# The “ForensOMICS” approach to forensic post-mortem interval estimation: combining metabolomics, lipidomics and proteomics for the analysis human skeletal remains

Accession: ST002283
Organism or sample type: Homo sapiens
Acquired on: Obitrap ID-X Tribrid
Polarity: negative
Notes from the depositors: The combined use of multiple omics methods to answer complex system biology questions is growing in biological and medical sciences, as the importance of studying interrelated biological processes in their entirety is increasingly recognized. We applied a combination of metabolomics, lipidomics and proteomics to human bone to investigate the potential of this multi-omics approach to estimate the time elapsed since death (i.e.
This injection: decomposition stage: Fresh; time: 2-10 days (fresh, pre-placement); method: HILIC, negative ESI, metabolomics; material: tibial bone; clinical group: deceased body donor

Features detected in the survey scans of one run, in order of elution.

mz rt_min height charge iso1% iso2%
730.328 3.92 6.8e4 - - -
783.469 3.92 6.7e4 - - -
871.611 3.92 5.5e4 - - -
745.524 3.92 5.4e4 1 42 -
444.237 3.92 5.4e4 - - -
769.503 3.92 5.0e4 - - -
842.561 3.92 4.7e4 - - -
911.603 3.92 4.1e4 - - -
707.507 3.92 4.1e4 - - -
849.642 3.93 2.2e5 - - -
773.554 3.93 1.2e5 - - -
709.524 3.93 1.1e5 1 43 -
878.641 3.93 9.0e4 - - -
858.598 3.93 8.6e4 - - -
571.434 3.93 8.3e4 - - -
1055.718 3.93 7.1e4 1 86 -
941.649 3.93 4.8e4 1 68 -
913.614 3.93 4.7e4 - - -
903.614 3.93 4.1e4 - - -
417.285 3.93 3.9e4 - - -
855.617 3.94 3.9e4 - - -
573.414 3.95 6.1e4 1 49 -
857.597 3.96 1.4e5 - - -
850.646 3.96 1.1e5 - - -
458.877 3.96 4.0e4 - - -
816.538 3.98 4.1e4 - - -
383.351 3.98 4.6e4 - - -
735.539 3.99 1.2e5 - - -
809.485 3.99 9.2e4 - - -
865.599 3.99 7.0e4 - - -
813.606 3.99 4.0e4 - - -
861.642 4.01 2.2e5 1 57 16
839.583 4.01 7.3e4 - - -
611.450 4.01 4.7e4 - - -
883.610 4.02 1.4e5 - - -
797.611 4.02 1.1e5 - - -
805.454 4.03 7.9e4 1 63 -
672.511 4.03 6.1e4 - - -
697.522 4.04 1.9e5 - - -
423.310 4.04 1.1e5 1 32 36
736.542 4.04 7.9e4 - - -
1167.695 4.04 6.4e4 1 64 -
799.569 4.04 5.7e4 - - -
797.449 4.04 4.5e4 1 50 -
950.698 4.04 4.4e4 - - -
491.248 4.04 4.1e4 - - -
637.466 4.05 4.3e4 - - -
836.557 4.07 3.9e4 - - -
459.325 4.08 2.0e5 1 35 -
884.612 4.08 8.8e4 - - -
823.464 4.08 6.9e4 - - -
873.578 4.08 4.3e4 - - -
831.560 4.08 4.2e4 - - -
783.595 4.08 4.2e4 1 56 -
923.641 4.08 4.0e4 - - -
779.564 4.09 1.5e5 1 62 -
700.462 4.09 7.5e4 - - -
794.506 4.09 4.7e4 1 57 -
727.484 4.10 4.7e4 - - -
824.466 4.11 4.1e4 - - -
939.633 4.11 4.0e4 - - -
709.486 4.13 1.6e5 - - -
1011.659 4.16 9.3e4 1 52 45
1022.695 4.16 1.1e5 - - -
723.539 4.17 1.4e5 - - -
732.525 4.17 8.0e4 - - -
705.503 4.18 6.0e4 - - -
829.510 4.18 5.7e4 1 60 -
506.334 4.20 4.2e4 - - -
797.611 4.21 1.6e5 1 42 -
741.549 4.21 6.6e4 1 46 -
691.501 4.21 5.4e4 1 44 -
820.564 4.21 4.8e4 - - -
976.715 4.21 4.1e4 - - -
729.511 4.21 4.0e4 - - -
796.163 4.22 4.8e4 1 64 -
819.557 4.22 4.2e4 - - -
793.165 4.23 9.6e4 1 80 96
687.498 4.23 4.5e4 - - -
821.573 4.23 4.1e4 - - -
881.595 4.23 9.7e4 - - -
495.366 4.23 4.4e4 - - -
641.461 4.24 2.3e5 1 48 -
820.184 4.24 1.5e5 1 66 67
753.578 4.24 8.9e4 - - -
626.469 4.24 8.1e4 - - -
724.542 4.24 6.3e4 - - -
631.432 4.24 3.9e4 - - -
790.589 4.25 1.1e5 - - -
789.585 4.28 1.9e5 - - -
505.330 4.28 9.9e4 - - -
459.325 4.28 4.7e4 - - -
564.342 4.30 1.7e5 1 34 -
855.578 4.31 1.0e5 - - -
1010.678 4.31 5.8e4 - - -
788.572 4.31 4.7e4 - - -
949.695 4.32 7.4e4 - - -
861.568 4.32 6.7e4 - - -
717.516 4.32 5.5e4 - - -
1019.699 4.33 2.2e5 1 77 -
658.451 4.33 8.7e4 - - -
671.506 4.34 1.4e5 - - -
761.554 4.34 1.4e5 - - -
856.580 4.35 7.3e4 - - -
862.573 4.35 5.4e4 - - -
623.450 4.35 5.4e4 - - -
888.588 4.35 4.6e4 - - -
657.448 4.37 1.3e5 - - -
887.585 4.37 7.9e4 - - -
1031.716 4.39 4.2e4 1 67 -
781.454 4.40 1.3e5 1 65 -
507.367 4.40 8.1e4 1 27 -
867.577 4.40 4.2e4 - - -
813.564 4.40 4.1e4 - - -
625.466 4.41 1.8e5 - - -
868.578 4.42 3.9e4 - - -
459.325 4.43 1.1e5 1 42 -
784.471 4.44 5.1e4 - - -
1003.703 4.45 2.0e5 - - -
686.482 4.45 1.9e5 - - -
772.557 4.45 1.0e5 - - -
771.560 4.45 7.5e4 - - -
975.712 4.45 6.4e4 - - -
762.558 4.45 6.2e4 - - -
845.572 4.46 8.7e4 1 63 -
660.467 4.46 4.9e4 - - -
872.591 4.46 4.3e4 - - -
1016.725 4.46 4.0e4 - - -
729.550 4.47 1.8e5 - - -
783.467 4.48 8.6e4 - - -
412.121 4.48 5.8e4 - - -
897.624 4.48 4.0e4 - - -
808.472 4.50 8.7e4 - - -
649.466 4.50 5.2e4 - - -
659.463 4.51 1.1e5 - - -
973.655 4.51 4.5e4 1 98 -
687.482 4.52 9.1e4 - - -
871.589 4.52 7.5e4 - - -
719.519 4.52 4.5e4 - - -
416.282 4.53 1.2e5 - - -
730.553 4.53 9.7e4 - - -
683.464 4.54 1.6e5 - - -
844.570 4.54 4.4e4 - - -
685.476 4.55 1.9e5 - - -
746.541 4.55 7.5e4 - - -
745.539 4.58 7.8e4 - - -
1153.717 4.59 5.4e4 1 71 -
593.403 4.60 1.8e5 1 37 -
713.502 4.61 9.3e4 - - -
869.541 4.62 4.3e4 - - -
756.569 4.63 1.5e5 - - -
809.483 4.63 1.1e5 1 52 -
723.539 4.63 7.5e4 1 50 -
843.573 4.63 3.9e4 - - -
619.307 4.64 1.0e5 1 47 21
522.320 4.65 6.7e4 - - -
771.515 4.65 6.1e4 1 54 -
951.711 4.65 4.3e4 - - -
807.469 4.67 1.5e5 - - -
1025.672 4.67 4.6e4 - - -
677.497 4.68 2.3e5 1 46 -
999.672 4.69 4.6e4 - - -
757.572 4.69 4.6e4 - - -
705.516 4.70 7.3e4 1 46 -
852.586 4.70 5.2e4 - - -
823.552 4.70 4.7e4 - - -
636.458 4.70 4.7e4 - - -
825.569 4.72 5.7e4 - - -
808.599 4.75 8.9e4 - - -
915.576 4.75 3.9e4 - - -
1027.761 4.76 5.0e4 1 60 -
894.594 4.76 4.0e4 - - -
849.568 4.77 4.4e4 - - -
847.588 4.80 1.1e5 1 56 -
802.589 4.81 2.0e5 - - -
611.450 4.81 7.2e4 1 37 -
871.650 4.82 4.7e4 1 71 -
987.702 4.83 5.3e4 - - -
826.570 4.83 3.9e4 - - -
851.584 4.84 8.1e4 - - -
817.617 4.84 5.9e4 - - -
808.629 4.84 4.6e4 - - -
787.570 4.85 1.0e5 1 69 -
666.457 4.86 4.0e4 - - -
725.554 4.88 4.4e4 1 53 -
766.589 4.89 1.9e5 - - -
461.362 4.89 7.7e4 1 47 -
1011.691 4.90 1.5e5 - - -
895.610 4.90 8.2e4 - - -
827.585 4.90 5.7e4 - - -
833.573 4.90 5.5e4 - - -
1089.704 4.90 4.0e4 - - -
797.603 4.92 2.1e5 1 24 -
864.585 4.92 5.7e4 - - -
505.331 4.92 4.5e4 - - -
737.555 4.95 1.6e5 - - -
863.583 4.95 1.1e5 - - -
985.677 4.95 5.2e4 1 73 -
858.594 4.95 5.2e4 - - -
767.593 4.97 4.7e4 - - -
